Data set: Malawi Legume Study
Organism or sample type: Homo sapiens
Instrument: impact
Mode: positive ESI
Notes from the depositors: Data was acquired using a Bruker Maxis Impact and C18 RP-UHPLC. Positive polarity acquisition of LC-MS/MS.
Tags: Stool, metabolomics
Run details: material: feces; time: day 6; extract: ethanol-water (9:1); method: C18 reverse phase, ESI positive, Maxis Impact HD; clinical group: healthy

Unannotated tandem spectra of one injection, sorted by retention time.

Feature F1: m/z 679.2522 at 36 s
337.103;49
338.106;10
339.107;5
365.136;100
366.142;26
367.130;4

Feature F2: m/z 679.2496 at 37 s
204.091;2
337.102;44
338.109;9
365.095;7
365.136;100
366.139;19
367.144;3

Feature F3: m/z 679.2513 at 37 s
337.105;50
338.108;8
351.011;2
365.069;3
365.137;100
366.139;23
367.137;3

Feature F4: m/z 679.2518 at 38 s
337.105;55
338.110;12
365.135;100
366.138;30
367.142;3
376.970;2

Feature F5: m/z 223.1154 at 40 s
117.067;3
119.072;12
120.079;6
143.071;3
158.096;20
159.973;2
176.106;100
177.109;13
178.112;2
223.113;5

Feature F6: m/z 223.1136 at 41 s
107.048;4
117.065;4
118.065;7
119.072;6
120.082;3
130.069;3
158.096;16
159.105;3
176.106;100
177.110;10

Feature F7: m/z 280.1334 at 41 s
84.044;10
95.087;6
114.058;4
116.070;82
117.074;5
118.076;5
130.070;6
133.033;4
134.026;4
135.116;3
136.075;100
137.077;3
150.059;21
150.992;5
152.057;5
166.095;8
170.912;4
178.081;4
200.998;4
202.050;5
205.127;4
208.101;7
251.868;6
252.896;5
260.949;5
262.070;4
263.235;4
280.130;6

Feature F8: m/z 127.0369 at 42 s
84.959;14
98.989;8
102.968;3
110.063;2
114.044;3
115.029;5
125.085;3
127.038;100

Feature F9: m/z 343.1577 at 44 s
105.034;33
106.037;5
150.978;2
163.074;100
164.077;12
165.080;3
184.951;3
193.024;3
213.125;2
217.067;2
223.021;4
238.994;3
245.067;2
265.137;2
272.171;3
282.951;4
341.150;3

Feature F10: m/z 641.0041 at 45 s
138.052;42
149.053;64
163.058;22
185.037;25
245.927;24
261.975;24
267.944;23
296.039;27
299.099;22
317.957;27
323.987;25
337.102;23
344.042;22
356.932;22
360.080;23
409.066;29
435.989;22
436.240;36
492.211;25
523.041;29
541.004;23
545.129;22
604.054;30
621.981;23
622.029;23
624.372;34
638.085;24
640.996;100

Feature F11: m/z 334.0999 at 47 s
105.033;6
136.062;2
149.059;100
150.063;16
192.094;2
334.097;3

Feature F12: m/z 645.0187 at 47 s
149.060;100
203.973;9
282.081;9
282.962;10
306.020;10
306.100;9
312.195;7
315.079;12
315.115;27
316.119;10
327.275;8
333.154;7
337.049;7
337.101;12
338.101;8
338.161;7
346.017;9
365.138;12
385.068;12
397.430;7
436.999;10
470.155;10
485.170;12
504.007;11
601.967;9
602.018;21
641.004;14
641.506;18
